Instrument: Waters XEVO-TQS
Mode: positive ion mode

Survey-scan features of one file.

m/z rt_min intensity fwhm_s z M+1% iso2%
579.028 7.91 8.1e6 142 - - -
650.334 7.91 6.8e6 89 - - -
518.602 7.91 5.5e6 28 - - -
118.049 7.96 1.9e7 313 - - -
446.525 7.96 9.1e6 329 - - -
117.601 7.96 7.0e6 32 - - -
652.318 7.96 6.5e6 63 - - -
622.746 8.01 9.7e6 316 - - -
666.912 8.01 7.5e6 136 - - -
754.858 8.01 6.4e6 28 - - -
755.114 8.01 6.1e6 38 - - -
665.632 8.01 5.9e6 41 - - -
518.538 8.07 7.4e6 63 - - -
358.185 8.07 6.9e6 47 - - -
540.046 8.07 6.4e6 60 - - -
667.296 8.07 6.2e6 28 - - -
118.177 8.12 2.0e7 272 - - -
652.382 8.12 7.3e6 51 - - -
474.498 8.12 5.7e6 25 - - -
651.934 8.12 5.6e6 54 - - -
797.807 8.17 9.0e6 345 - - -
652.254 8.23 9.0e6 70 - - -
578.836 8.23 7.9e6 304 - - -
652.126 8.23 7.2e6 142 - - -
607.960 8.23 6.3e6 73 - - -
842.291 8.23 5.9e6 22 - - -
150.381 8.28 1.4e7 152 - - -
622.682 8.28 1.2e7 345 - - -
651.998 8.28 7.6e6 79 - - -
797.743 8.28 6.5e6 73 - - -
754.666 8.33 8.7e6 291 - - -
606.552 8.33 7.6e6 89 - - -
539.918 8.33 7.3e6 32 - - -
584.661 8.33 7.0e6 95 - - -
607.896 8.33 6.9e6 139 - - -
754.730 8.33 6.8e6 35 - - -
540.558 8.33 6.5e6 57 - - -
798.831 8.33 5.9e6 22 - - -
564.050 8.38 7.8e6 130 - - -
564.306 8.38 7.1e6 73 - - -
561.873 8.38 7.1e6 57 - - -
534.797 8.38 6.5e6 60 - - -
652.446 8.38 5.6e6 41 - - -
149.996 8.44 2.2e7 142 - - -
149.740 8.44 1.9e7 139 - - -
150.317 8.44 1.8e7 142 - - -
753.770 8.44 1.0e7 513 - - -
606.488 8.44 8.3e6 104 - - -
518.154 8.44 7.7e6 63 - - -
584.085 8.44 7.5e6 117 - - -
842.227 8.44 7.2e6 25 - - -
667.104 8.44 6.7e6 76 - - -
149.676 8.49 1.4e7 139 - - -
150.445 8.49 1.1e7 127 - - -
606.168 8.49 8.3e6 82 - - -
520.267 8.49 7.6e6 70 - - -
606.104 8.49 7.5e6 44 - - -
539.982 8.49 6.9e6 79 - - -
535.117 8.49 6.7e6 47 - - -
696.164 8.49 6.2e6 19 - - -
496.262 8.54 7.7e6 63 - - -
535.181 8.54 6.8e6 38 - - -
563.986 8.54 6.4e6 73 - - -
584.149 8.59 9.2e6 149 - - -
564.242 8.59 6.8e6 89 - - -
755.179 8.59 6.5e6 60 - - -
711.462 8.59 6.1e6 54 - - -
562.578 8.65 6.6e6 25 - - -
520.202 8.65 6.4e6 35 - - -
562.642 8.65 6.4e6 35 - - -
608.472 8.65 5.7e6 41 - - -
490.629 8.70 7.7e6 127 - - -
754.922 8.70 6.5e6 38 - - -
606.040 8.70 6.1e6 19 - - -
496.390 8.75 7.1e6 35 - - -
534.861 8.75 6.1e6 51 - - -
628.251 8.81 8.2e6 101 - - -
628.571 8.81 7.6e6 25 - - -
667.040 8.81 7.1e6 41 - - -
535.245 8.81 6.9e6 32 - - -
562.001 8.81 6.6e6 70 - - -
535.053 8.81 6.6e6 38 - - -
564.178 8.81 6.4e6 57 - - -
358.185 8.81 5.8e6 13 - - -
496.454 8.81 5.5e6 19 - - -
150.253 8.86 2.3e7 133 - - -
534.733 8.86 6.9e6 76 - - -
608.280 8.86 6.7e6 79 - - -
150.125 8.91 2.3e7 152 - - -
149.868 8.91 2.0e7 139 - - -
149.804 8.91 2.0e7 152 - - -
149.612 8.91 9.7e6 104 - - -
651.870 8.91 6.3e6 25 - - -
519.946 8.91 6.3e6 51 - - -
150.189 8.96 2.5e7 136 - - -
150.060 8.96 2.2e7 139 - - -
149.932 8.96 2.1e7 133 - - -
117.601 8.96 6.8e6 41 - - -
564.370 8.96 6.6e6 92 - - -
520.331 8.96 6.2e6 25 - - -
